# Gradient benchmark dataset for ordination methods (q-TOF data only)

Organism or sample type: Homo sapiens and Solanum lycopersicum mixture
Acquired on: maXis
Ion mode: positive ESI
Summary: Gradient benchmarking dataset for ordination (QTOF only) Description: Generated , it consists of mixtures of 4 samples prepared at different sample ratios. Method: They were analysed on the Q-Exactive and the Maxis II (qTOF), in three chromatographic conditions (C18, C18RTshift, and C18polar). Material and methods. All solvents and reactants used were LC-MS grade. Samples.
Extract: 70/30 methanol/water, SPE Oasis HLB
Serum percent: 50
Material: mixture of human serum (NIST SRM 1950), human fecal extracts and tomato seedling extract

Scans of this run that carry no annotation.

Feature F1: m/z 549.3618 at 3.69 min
300.1832 ... 100
299.1759 ... 45
301.1864 ... 20
425.2658 ... 16
424.2582 ... 10
426.2701 ... 5

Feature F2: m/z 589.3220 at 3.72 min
466.2324 ... 100
464.2187 ... 30
299.1388 ... 24
467.2357 ... 22
297.1229 ... 10
300.1411 ... 6
465.2133 ... 6
558.0163 ... 4
421.2357 ... 4
406.2116 ... 3

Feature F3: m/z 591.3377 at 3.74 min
466.2328 ... 100
299.1403 ... 51
467.2371 ... 29
464.2188 ... 21
300.1420 ... 12
465.2198 ... 8
468.2399 ... 8
406.2171 ... 8
297.1222 ... 6
349.2158 ... 6

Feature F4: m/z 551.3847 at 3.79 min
426.2764 ... 100
301.1924 ... 77
427.2799 ... 35
300.1856 ... 15
302.1966 ... 15
180.1021 ... 8
299.1765 ... 6
549.3427 ... 6
122.1010 ... 6
428.2727 ... 5

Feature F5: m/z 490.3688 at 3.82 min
430.3338 ... 100
273.2240 ... 59
383.2974 ... 40
412.3252 ... 38
431.3352 ... 34
255.2127 ... 28
161.1335 ... 26
472.3465 ... 17
413.3205 ... 12
274.2253 ... 11

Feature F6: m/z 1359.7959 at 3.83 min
437.3047 ... 100
455.3164 ... 61
235.1340 ... 36
391.3001 ... 33
453.3000 ... 31
481.2953 ... 30
438.3101 ... 29
419.2964 ... 25
201.1655 ... 25
203.1807 ... 22

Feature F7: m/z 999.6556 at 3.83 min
437.3045 ... 100
235.1337 ... 54
187.1488 ... 48
391.3022 ... 44
455.3178 ... 44
201.1649 ... 42
453.2990 ... 41
481.2971 ... 33
435.2887 ... 31
438.3102 ... 30

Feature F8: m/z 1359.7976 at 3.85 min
437.3050 ... 100
455.3160 ... 56
453.3003 ... 37
235.1339 ... 36
201.1649 ... 27
481.2965 ... 27
187.1497 ... 27
203.1809 ... 25
391.2987 ... 24
435.2895 ... 24

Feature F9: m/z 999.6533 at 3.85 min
437.3069 ... 100
187.1487 ... 69
235.1339 ... 64
391.2989 ... 63
455.3149 ... 60
201.1649 ... 55
481.2929 ... 54
203.1821 ... 42
453.3023 ... 37
435.2899 ... 37

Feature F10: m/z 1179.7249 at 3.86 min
437.3033 ... 100
455.3172 ... 90
453.3012 ... 71
481.2953 ... 61
391.2984 ... 50
435.2880 ... 48
438.3101 ... 39
409.3112 ... 38
187.1485 ... 36
201.1657 ... 36

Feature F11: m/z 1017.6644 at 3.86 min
437.3044 ... 100
391.3039 ... 59
481.2968 ... 58
455.3112 ... 57
187.1482 ... 43
409.3067 ... 42
453.2960 ... 40
201.1649 ... 34
435.2932 ... 31
451.2829 ... 30

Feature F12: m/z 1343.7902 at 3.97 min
437.3055 ... 100
455.3162 ... 60
483.3101 ... 32
201.1657 ... 31
438.3030 ... 28
203.1794 ... 26
456.3178 ... 24
419.2923 ... 24
465.3008 ... 21
391.3007 ... 20

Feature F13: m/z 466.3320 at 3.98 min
412.2866 ... 100
337.2510 ... 87
209.1348 ... 42
227.1443 ... 40
413.2900 ... 32
319.2404 ... 32
213.1654 ... 32
338.2568 ... 30
227.1823 ... 27
159.1185 ... 24

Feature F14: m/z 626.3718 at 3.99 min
623.0311 ... 100
624.0333 ... 35
541.0103 ... 10
622.0291 ... 5
477.9954 ... 4
414.3008 ... 4
478.9943 ... 4
559.0211 ... 4
542.0139 ... 4
540.0092 ... 3

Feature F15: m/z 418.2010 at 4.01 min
244.0967 ... 100
289.1291 ... 44
130.0660 ... 28
245.0993 ... 9
290.1324 ... 8
225.1683 ... 4
251.1806 ... 4
183.1176 ... 4
365.2871 ... 4
197.1341 ... 4

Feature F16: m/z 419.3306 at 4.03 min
244.0973 ... 100
130.0657 ... 43
289.1320 ... 33
145.1030 ... 22
169.1030 ... 20
295.1497 ... 15
197.1326 ... 15
157.0986 ... 15
183.1181 ... 15
251.1753 ... 14

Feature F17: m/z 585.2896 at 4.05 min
285.1237 ... 100
299.1398 ... 100
568.2444 ... 38
287.1377 ... 38
286.1277 ... 28
558.0162 ... 27
241.1371 ... 20
267.1061 ... 19
300.1458 ... 14
569.2524 ... 14

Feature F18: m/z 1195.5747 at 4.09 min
445.2944 ... 100
607.3446 ... 35
446.2942 ... 32
295.1024 ... 25
427.2826 ... 12
155.0704 ... 8
138.0612 ... 8
331.2131 ... 7
145.0515 ... 7
241.0705 ... 6

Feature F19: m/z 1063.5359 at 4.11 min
445.2939 ... 100
446.2953 ... 25
331.2271 ... 16
295.1009 ... 12
145.0507 ... 10
427.2840 ... 10
163.0610 ... 9
607.3462 ... 9
325.1107 ... 8
332.2289 ... 4

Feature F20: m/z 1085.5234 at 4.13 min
445.2827 ... 100
173.0815 ... 76
204.0864 ... 75
828.2850 ... 59
446.3036 ... 58
1082.4839 ... 57
551.7222 ... 54
133.0484 ... 52
155.0721 ... 51
1082.9962 ... 49

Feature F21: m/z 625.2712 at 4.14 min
622.0291 ... 100
623.0317 ... 30
540.0068 ... 14
477.9903 ... 6
558.0156 ... 5
393.9714 ... 4
541.0098 ... 4
475.9944 ... 3
455.9875 ... 3
331.9541 ... 2

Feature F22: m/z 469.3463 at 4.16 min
187.1490 ... 100
201.1635 ... 78
199.1493 ... 62
405.3134 ... 61
203.1424 ... 58
145.1017 ... 56
213.1642 ... 53
119.0860 ... 52
219.1758 ... 50
133.1024 ... 50

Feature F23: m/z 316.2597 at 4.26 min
85.0287 ... 100
144.1033 ... 37
257.1718 ... 20
251.0623 ... 10
86.0325 ... 6
155.1424 ... 6
156.1497 ... 5
173.1582 ... 5
121.0305 ... 4
101.0255 ... 4

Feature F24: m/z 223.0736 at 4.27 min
209.0134 ... 100
207.0342 ... 91
191.0025 ... 70
210.0147 ... 34
192.0022 ... 26
155.9765 ... 25
208.0394 ... 22
211.0132 ... 21
214.9843 ... 18
171.0107 ... 18

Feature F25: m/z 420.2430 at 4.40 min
295.1447 ... 100
130.0651 ... 35
166.0868 ... 32
255.1496 ... 20
180.1038 ... 17
119.0499 ... 16
296.1470 ... 13
185.1067 ... 10
280.1229 ... 8
166.0647 ... 8

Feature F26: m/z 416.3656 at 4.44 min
161.1343 ... 100
273.2231 ... 83
255.2116 ... 62
398.3419 ... 57
274.2261 ... 16
147.1178 ... 15
159.1199 ... 14
114.0928 ... 13
145.1035 ... 11
256.2112 ... 11

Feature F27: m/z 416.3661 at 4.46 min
161.1339 ... 100
273.2220 ... 80
398.3405 ... 62
255.2108 ... 59
274.2265 ... 21
399.3457 ... 16
147.1177 ... 15
256.2131 ... 14
126.1296 ... 11
159.1189 ... 10

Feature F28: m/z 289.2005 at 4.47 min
243.1516 ... 100
258.1744 ... 74
228.1273 ... 68
199.0877 ... 63
213.1024 ... 44
229.1337 ... 32
257.1633 ... 32
259.1431 ... 28
259.1760 ... 20
231.1485 ... 13

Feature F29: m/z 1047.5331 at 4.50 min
429.3018 ... 100
430.3007 ... 24
591.3519 ... 23
315.2320 ... 19
295.1021 ... 10
592.3546 ... 10
145.0518 ... 9
411.2906 ... 9
163.0612 ... 8
316.2334 ... 5

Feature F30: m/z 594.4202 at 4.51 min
306.1560 ... 100
304.1394 ... 51
144.1037 ... 32
84.0820 ... 20
107.0866 ... 19
95.0884 ... 15
288.1475 ... 13
145.1085 ... 12
93.0682 ... 10
307.1590 ... 10

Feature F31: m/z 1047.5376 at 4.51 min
429.2992 ... 100
591.3478 ... 36
430.2972 ... 25
411.2870 ... 21
315.2347 ... 17
295.1030 ... 9
325.1165 ... 8
163.0614 ... 7
145.0509 ... 7
573.3364 ... 7

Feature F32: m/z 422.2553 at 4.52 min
130.0661 ... 100
168.1031 ... 38
180.1029 ... 34
131.0687 ... 9
108.0799 ... 5
150.0926 ... 5
295.1428 ... 5
293.1872 ... 5
169.1083 ... 3
233.1708 ... 2

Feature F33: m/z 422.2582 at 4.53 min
130.0661 ... 100
168.1028 ... 30
180.1031 ... 28
131.0678 ... 6
295.1443 ... 4
108.0811 ... 4
293.1881 ... 4
150.0938 ... 4
169.1078 ... 3
181.1045 ... 3

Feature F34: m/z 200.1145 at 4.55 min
109.0529 ... 100
106.0642 ... 11
110.0570 ... 11
107.0726 ... 10
108.0444 ... 9
185.0854 ... 9
198.0905 ... 8
156.0868 ... 4
128.0524 ... 4
157.0872 ... 4

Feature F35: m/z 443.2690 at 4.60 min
137.0726 ... 100
270.1142 ... 52
426.2287 ... 36
319.1845 ... 21
108.0477 ... 18
125.0709 ... 16
287.1399 ... 14
165.0926 ... 14
138.0557 ... 13
288.1342 ... 13

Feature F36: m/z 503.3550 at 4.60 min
255.1850 ... 100
256.1889 ... 24
379.2524 ... 13
378.2494 ... 11
364.2375 ... 8
350.2162 ... 6
227.0936 ... 5
312.1623 ... 5
231.0844 ... 5
83.0412 ... 5

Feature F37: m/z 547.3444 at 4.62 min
422.2430 ... 100
255.1506 ... 41
423.2464 ... 29
256.1523 ... 7
424.2509 ... 5
271.1437 ... 3
362.2211 ... 3
404.2368 ... 2
257.1668 ... 2

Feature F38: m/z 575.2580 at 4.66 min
450.1547 ... 100
330.0965 ... 47
451.1625 ... 34
331.1143 ... 12
312.0904 ... 8
572.0357 ... 8
491.1728 ... 5
271.1190 ... 5
303.1662 ... 5
256.1397 ... 5

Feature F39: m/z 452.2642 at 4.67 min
160.0756 ... 100
161.0796 ... 24
168.1048 ... 16
180.1023 ... 13
132.0814 ... 11
145.0550 ... 10
158.0708 ... 9
130.0613 ... 8
131.0650 ... 7
349.2444 ... 6

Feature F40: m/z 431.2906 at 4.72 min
165.0930 ... 100
429.2985 ... 59
107.0872 ... 37
414.1513 ... 36
161.1362 ... 34
156.0839 ... 34
285.1851 ... 32
206.1133 ... 31
373.2368 ... 29
95.0859 ... 29

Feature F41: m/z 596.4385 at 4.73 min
306.1574 ... 100
144.1028 ... 45
304.1407 ... 42
84.0830 ... 16
149.1318 ... 15
305.1382 ... 14
288.1484 ... 11
137.1329 ... 11
307.1563 ... 10
107.0852 ... 7

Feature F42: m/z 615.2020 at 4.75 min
556.1688 ... 100
180.1036 ... 94
317.1714 ... 51
151.0766 ... 46
557.1629 ... 33
175.0746 ... 33
313.1148 ... 33
123.0433 ... 31
169.0887 ... 28
300.1487 ... 28

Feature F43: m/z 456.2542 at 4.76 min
303.1961 ... 100
187.1152 ... 44
149.0977 ... 36
147.0804 ... 30
159.0800 ... 20
304.2000 ... 20
165.0940 ... 20
285.1844 ... 17
161.0985 ... 14
175.1114 ... 10

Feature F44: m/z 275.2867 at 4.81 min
256.2631 ... 100
102.0922 ... 31
106.0871 ... 24
88.0760 ... 16
257.2675 ... 15
230.2490 ... 14
212.2413 ... 11
213.9234 ... 8
79.0574 ... 6
231.2543 ... 5

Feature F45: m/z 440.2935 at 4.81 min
184.0741 ... 100
104.1071 ... 44
107.0851 ... 11
185.0776 ... 11
339.2137 ... 9
193.0875 ... 7
185.1338 ... 7
175.1509 ... 7
124.9921 ... 6
197.1350 ... 6

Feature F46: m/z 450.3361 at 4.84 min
414.2981 ... 100
201.1655 ... 88
339.2667 ... 71
215.1812 ... 48
321.2608 ... 46
161.1350 ... 44
177.1308 ... 29
227.1781 ... 29
415.3065 ... 27
175.1497 ... 27

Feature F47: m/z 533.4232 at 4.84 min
184.0728 ... 100
531.3694 ... 62
104.1065 ... 33
175.1217 ... 29
159.1208 ... 27
158.0874 ... 26
125.0049 ... 26
227.1756 ... 24
173.1341 ... 24
531.2673 ... 24

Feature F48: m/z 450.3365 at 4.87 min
414.3002 ... 100
339.2670 ... 88
215.1799 ... 68
201.1636 ... 62
321.2615 ... 50
147.1177 ... 36
158.0817 ... 35
161.1325 ... 35
177.1289 ... 32
175.1495 ... 29

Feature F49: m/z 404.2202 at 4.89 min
105.0708 ... 100
121.0653 ... 50
147.0658 ... 10
83.0497 ... 9
119.0536 ... 9
119.0882 ... 9
339.2166 ... 8
159.0831 ... 7
122.0675 ... 7
203.0257 ... 7

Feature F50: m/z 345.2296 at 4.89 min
285.1971 ... 100
146.0609 ... 44
284.2036 ... 36
184.0754 ... 29
147.0569 ... 27
219.0771 ... 26
206.0692 ... 22
161.0729 ... 21
185.0749 ... 20
286.1974 ... 14

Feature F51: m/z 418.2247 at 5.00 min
130.0657 ... 100
289.1568 ... 72
229.1359 ... 53
301.1542 ... 24
290.1519 ... 19
131.0704 ... 13
230.1390 ... 12
273.1609 ... 9
285.1246 ... 9
271.1464 ... 8

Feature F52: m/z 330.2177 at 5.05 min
328.3237 ... 100
188.1678 ... 19
201.0933 ... 13
123.0442 ... 11
112.0788 ... 8
149.0606 ... 8
186.2269 ... 8
187.2260 ... 7
185.0630 ... 7
140.1097 ... 7

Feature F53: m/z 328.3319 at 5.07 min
188.1644 ... 100
186.2186 ... 84
170.1550 ... 43
189.1717 ... 33
123.0426 ... 30
186.1492 ... 27
147.1193 ... 25
129.0694 ... 23
229.0403 ... 21
123.0846 ... 20

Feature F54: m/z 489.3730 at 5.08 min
205.1600 ... 100
201.1637 ... 55
189.1650 ... 55
407.3323 ... 37
219.1759 ... 36
187.1486 ... 35
425.3408 ... 24
145.1003 ... 18
453.3347 ... 17
175.1486 ... 17

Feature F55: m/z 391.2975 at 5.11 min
355.2647 ... 100
215.1802 ... 97
147.1181 ... 97
199.1489 ... 92
309.2574 ... 92
161.1338 ... 88
327.2671 ... 85
159.1168 ... 73
213.1642 ... 72
145.1017 ... 64

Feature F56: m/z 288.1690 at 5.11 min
135.0454 ... 100
138.0936 ... 17
191.1089 ... 7
174.1407 ... 6
151.0743 ... 5
136.0481 ... 5
152.1079 ... 4
175.0784 ... 4
117.0686 ... 4
147.1175 ... 4

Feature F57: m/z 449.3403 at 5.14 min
271.2076 ... 100
289.2172 ... 62
253.1952 ... 58
272.2075 ... 24
173.1350 ... 24
147.1174 ... 18
290.2216 ... 12
269.1870 ... 11
159.1138 ... 10
175.1151 ... 8

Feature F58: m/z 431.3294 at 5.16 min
271.2067 ... 100
253.1954 ... 72
133.0653 ... 41
289.2159 ... 28
159.1196 ... 25
147.1182 ... 21
281.2271 ... 21
255.2098 ... 19
171.1205 ... 17
395.2889 ... 17

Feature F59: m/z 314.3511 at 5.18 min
174.1846 ... 100
186.2240 ... 92
156.1756 ... 38
187.2245 ... 24
149.0965 ... 19

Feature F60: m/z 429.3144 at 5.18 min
133.0654 ... 100
105.0695 ... 18
255.2136 ... 15
171.1170 ... 14
271.2112 ... 11
145.0986 ... 11
273.2217 ... 10
159.1147 ... 10
411.2893 ... 10
197.1333 ... 8
